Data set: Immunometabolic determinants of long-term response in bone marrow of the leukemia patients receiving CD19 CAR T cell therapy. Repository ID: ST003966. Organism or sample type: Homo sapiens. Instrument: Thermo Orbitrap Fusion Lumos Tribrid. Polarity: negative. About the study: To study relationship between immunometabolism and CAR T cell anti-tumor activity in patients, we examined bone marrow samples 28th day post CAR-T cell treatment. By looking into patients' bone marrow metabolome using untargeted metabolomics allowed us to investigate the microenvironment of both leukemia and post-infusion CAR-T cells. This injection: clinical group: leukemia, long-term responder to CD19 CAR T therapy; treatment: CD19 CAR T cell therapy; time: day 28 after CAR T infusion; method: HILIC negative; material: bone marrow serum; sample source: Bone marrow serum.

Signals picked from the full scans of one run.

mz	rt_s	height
121.9440	20	8.5e4
289.9924	22	3.5e5
136.9912	22	1.2e5
113.0244	22	7.2e4
131.0349	22	1.0e5
241.1810	22	7.2e4
195.1390	22	7.0e4
393.1720	23	1.2e5
290.1761	23	1.2e5
227.1653	23	8.8e4
459.3274	23	7.0e4
160.9115	24	1.1e5
187.0976	24	1.0e5
135.9710	24	7.0e4
158.9118	24	1.3e5
173.1183	24	7.7e4
119.9469	25	2.3e5
310.1746	25	1.3e5
171.0275	25	8.7e4
269.0820	25	8.6e4
257.1395	25	6.6e4
183.1027	26	6.5e4
179.0381	26	5.0e5
129.0557	27	4.1e5
169.0870	27	8.8e4
120.0203	27	7.6e4
113.9942	27	2.1e5
103.0401	28	2.3e5
142.0203	28	1.4e5
223.1340	28	8.5e4
311.1779	28	6.8e4
141.0202	28	6.7e4
159.0663	28	6.7e4
271.2279	29	1.4e5
166.0146	30	1.5e5
155.0714	30	7.3e4
283.0799	30	5.6e5
222.1581	30	1.6e5
213.1496	30	1.5e5
375.1791	31	2.5e5
115.0400	31	2.3e5
299.2592	31	1.0e5
119.9760	31	7.6e4
143.0713	32	1.5e5
287.0033	32	9.3e4
287.9842	32	6.7e4
221.1547	34	1.1e6
199.0976	34	7.2e4
287.9755	35	9.5e4
319.2313	35	8.3e4
215.0924	35	8.1e4
241.1446	35	7.7e4
236.1055	35	1.2e6
242.1762	35	1.0e6
227.9732	35	1.8e5
255.1967	35	1.1e5
117.0557	35	1.1e5
382.1308	35	7.9e4
288.0185	35	6.6e4
288.0129	36	1.5e5
329.1526	36	1.0e5
229.1445	36	9.9e4
178.2961	36	7.8e4
185.9625	36	6.5e4
298.1563	38	3.8e5
194.9886	38	1.2e5
116.0099	38	8.8e4
151.0708	39	7.1e4
206.1550	39	1.0e5
171.0775	41	1.9e5
112.0153	42	4.8e5
265.0749	42	1.6e5
131.0350	42	9.5e4
201.9061	42	1.8e5
407.1879	42	9.0e4
498.9308	43	5.7e5
398.9368	43	5.6e5
131.0713	43	7.9e4
112.9916	43	6.6e4
113.9889	43	2.8e5
228.1605	43	2.4e5
138.0196	43	1.7e5
288.0025	43	1.7e5
186.1136	43	1.4e5
227.0285	43	1.3e5
239.1289	43	1.3e5
378.1537	43	9.4e4
369.9975	43	7.7e4
105.0162	43	6.9e4
379.1564	43	6.9e4
183.0119	43	6.6e4
253.0830	44	5.6e5
309.0010	44	4.3e5
229.0441	44	2.9e5
306.9853	44	8.7e4
466.0817	45	2.4e5
98.9490	45	2.1e5
289.9991	45	2.9e5
415.0574	45	1.1e5
105.9894	45	9.4e4
100.9461	45	8.4e4
421.9424	45	8.3e4
372.9720	45	7.7e4
285.2072	45	7.5e4
509.3309	46	1.2e6
220.9413	46	1.1e6
264.8908	46	1.0e6
222.9385	46	6.6e5
308.8405	46	5.8e5
163.0765	46	5.5e5
280.9524	46	4.9e5
239.0674	46	4.6e5
114.9340	46	3.6e5
268.8858	46	3.0e5
222.9741	46	2.7e5
283.1105	46	1.8e5
113.9943	46	1.7e5
237.1089	46	1.6e5
269.0782	46	1.5e5
285.8879	46	1.5e5
481.2996	46	1.0e5
224.9355	46	1.0e5
257.0126	46	1.0e5
341.1794	46	6.7e4
117.9286	46	8.1e5
489.2779	46	7.2e5
211.0247	46	3.3e5
217.0175	46	1.4e5
89.0265	46	1.2e5
259.0282	46	1.0e5
324.9959	46	1.0e5
89.0269	46	8.8e4
411.0941	46	7.1e4
98.9557	47	2.2e5
129.0157	47	2.0e5
216.9657	47	1.1e5
95.9522	47	1.1e5
339.2541	47	8.8e4
299.0748	47	7.5e4
159.9392	48	7.1e5
215.0019	48	6.7e5
374.0340	48	3.0e5
189.9968	48	2.1e5
275.0230	48	1.9e5
511.3102	48	1.8e5
410.1624	48	1.7e5
259.0182	48	1.6e5
114.9492	48	1.3e5
284.0833	48	1.2e5
214.1448	48	9.3e4
323.0233	48	8.8e4
182.0319	48	8.0e4
257.1759	48	6.6e4
227.0385	48	1.1e6
368.9767	48	5.3e5
278.9160	48	5.0e5
186.9804	48	4.4e5
352.0573	48	4.3e5
123.0451	48	3.2e5
412.9667	48	3.0e5
242.9969	48	2.8e5
230.9299	48	2.6e5
243.0695	48	1.8e5
218.9969	48	1.8e5
178.9479	48	1.7e5
307.0283	48	1.7e5
234.9837	48	1.2e5
158.9451	48	1.1e5
104.0099	48	1.0e5
135.0451	48	1.0e5
313.2386	48	9.4e4
249.0228	48	9.1e4
185.0819	48	8.1e4
277.1446	48	8.0e4
298.2469	48	7.9e4
297.0587	48	7.8e4
94.9950	48	7.6e4
130.0873	48	7.0e4
230.9969	49	1.2e6
188.9864	49	1.1e6
204.9811	49	8.5e5
464.0043	49	7.8e5
263.0959	49	5.1e5
307.1950	49	4.8e5
324.9039	49	2.6e5
227.0462	49	2.5e5
275.0596	49	2.0e5
288.0088	49	2.0e5
206.9524	49	1.6e5
158.9432	49	9.9e4
243.1238	49	7.1e4
532.0574	49	2.5e5
215.0383	49	2.1e5
351.2212	49	1.8e5
105.9202	49	1.8e5
239.0021	49	1.4e5
103.9210	49	9.4e4
395.2629	49	8.6e4
367.2283	50	8.7e5
223.0072	50	8.4e5
121.0658	50	4.5e5
253.0177	50	2.6e5
407.0446	50	2.4e5
245.0129	50	1.9e5
287.0232	50	1.5e5
337.2057	50	3.9e5
134.8947	51	9.6e5
392.0485	51	7.6e5
229.0177	51	7.5e5
286.9323	51	7.0e5
269.0102	51	6.5e5
420.0799	51	6.4e5
206.9756	51	3.7e5
184.2902	51	2.9e5
189.7844	51	2.9e5
180.8829	51	2.7e5
136.8917	51	2.5e5
263.0231	51	2.0e5
212.0022	51	2.0e5
323.1899	51	1.9e5
177.8880	51	1.6e5
111.9473	51	1.5e5
174.9341	51	1.0e5
493.3363	52	6.1e5
168.9896	52	4.3e5
81.9531	52	3.1e5
93.0346	52	2.6e5
412.9780	52	2.3e5
230.0127	52	2.2e5
174.9871	52	2.2e5
171.9837	52	2.0e5
261.0076	52	1.8e5
181.8790	52	1.2e5
395.2473	52	9.3e4
166.9937	52	8.8e4
129.0193	52	8.4e4
285.0570	52	5.0e5
479.3206	52	4.4e5
433.0749	52	2.5e5
381.2318	52	2.1e5
353.2005	53	7.9e5
109.0295	53	3.9e5
521.3312	53	2.8e5
135.0088	53	2.7e5
93.0013	53	5.7e5
74.9907	53	5.5e5
166.0405	53	5.3e5
217.0176	53	3.6e5
246.9918	53	2.3e5
75.9622	53	2.0e5
695.3133	53	2.0e5
150.0092	53	1.8e5
199.8812	53	1.6e5
118.9926	53	1.2e5
92.0217	53	9.6e4
167.0205	53	8.7e4
157.9010	54	8.2e5
204.9464	54	7.0e5
206.9435	54	5.5e5
271.9847	54	4.7e5
397.2269	54	3.9e5
162.9825	54	3.1e5
201.9575	54	3.0e5
299.0265	54	2.2e5
178.8805	54	2.0e5
286.9563	54	1.9e5
381.2443	54	1.5e5
288.0130	54	1.2e5
158.9440	54	8.6e4
180.8790	54	8.0e4
353.2159	55	9.5e5
250.1449	55	6.8e5
182.9887	55	4.3e5
235.1214	55	3.1e5
292.1922	55	1.3e5
263.9496	55	1.2e5
196.9943	55	1.2e5
135.8948	55	1.1e5
290.9691	55	9.8e4
131.0350	55	8.0e4
443.2480	55	8.8e5
155.0018	55	8.2e5
315.1368	55	8.1e5
112.9881	55	4.9e5
481.2996	55	4.0e5
335.0663	55	3.8e5
421.2036	55	3.1e5
225.0078	55	3.0e5
447.0647	55	2.8e5
178.2951	55	2.2e5
227.9975	55	2.0e5
178.9937	55	1.7e5
228.1606	55	1.5e5
411.1849	55	1.4e5
243.1797	55	1.3e5
146.9084	55	1.2e5
290.1763	55	1.0e5
287.0035	55	9.9e4
407.1693	55	9.3e4
206.1550	55	8.2e4
241.1812	55	7.2e4
241.1448	55	7.1e4
491.2842	56	6.2e5
445.3693	56	5.7e5
373.0452	56	4.7e5
407.1875	56	4.2e5
425.1100	56	3.9e5
112.0153	56	3.2e5
112.9892	56	2.1e5
98.0247	56	1.5e5
199.1340	56	1.2e5
112.9993	56	1.2e5
284.0831	56	8.7e4
313.2389	56	8.1e4
183.0119	56	9.6e5
365.0952	56	8.3e5
407.3893	56	4.5e5
405.3743	56	4.4e5
352.2133	56	2.7e5
172.9579	56	2.5e5
251.0597	57	8.6e5
266.0240	57	7.4e5
301.1662	57	6.5e5
345.1009	57	5.3e5
447.3848	57	5.3e5
157.0870	57	1.9e5
323.1691	57	6.7e5
96.9601	57	5.8e5
325.3113	57	4.8e5
431.3536	58	9.5e5
108.0203	58	7.8e5
403.3065	58	4.9e5
158.0070	58	4.9e5
405.3383	58	4.2e5
220.1469	58	3.5e5
93.0143	58	3.4e5
353.3064	59	8.4e5
383.1899	59	7.4e5
372.2758	59	5.5e5
341.2697	59	9.5e5
495.2790	59	8.7e5
419.3537	59	7.7e5
393.3381	59	5.3e5
449.4009	59	4.7e5
207.1391	59	2.8e5
393.1956	60	1.2e6
427.3794	60	1.1e6
563.5037	60	8.6e5
309.1535	60	7.6e5
583.4953	60	6.3e5
82.0298	60	5.2e5
211.1339	60	5.1e5
114.9341	60	5.1e5
245.9837	60	4.9e5
355.1588	60	4.9e5
391.2627	60	2.9e5
241.2175	60	1.1e6
291.2000	60	8.1e5
118.9270	60	3.5e5
159.9427	60	2.3e5
199.1704	61	1.1e6
203.0648	61	1.0e6
117.9287	61	9.8e5
463.3794	61	7.6e5
453.3956	61	7.1e5
479.3745	61	7.0e5
127.0765	61	6.5e5
497.3853	61	5.8e5
283.2279	61	5.0e5
481.3901	61	4.2e5
399.2217	61	4.1e5
429.1952	61	3.6e5
187.0233	61	3.2e5
163.0626	61	1.2e6
209.1184	61	1.0e6
527.4112	61	8.2e5
197.1547	61	6.8e5
156.9447	61	5.7e5
313.2753	61	5.1e5
395.3168	62	9.2e5
311.1865	62	8.9e5
169.1234	62	7.1e5
195.1391	62	7.0e5
158.0612	62	6.7e5
99.9258	62	5.7e5
206.9968	62	3.3e5
259.0102	62	3.0e5
159.9393	62	1.2e6
215.0924	62	1.1e6
407.3172	62	1.1e6
143.1078	62	9.2e5
111.0088	62	8.9e5
229.1082	62	8.8e5
528.1677	62	7.9e5
135.0452	62	7.7e5
569.4784	62	6.9e5
469.3535	62	5.9e5
112.9879	62	4.9e5
477.3588	62	4.1e5
126.9050	62	3.8e5
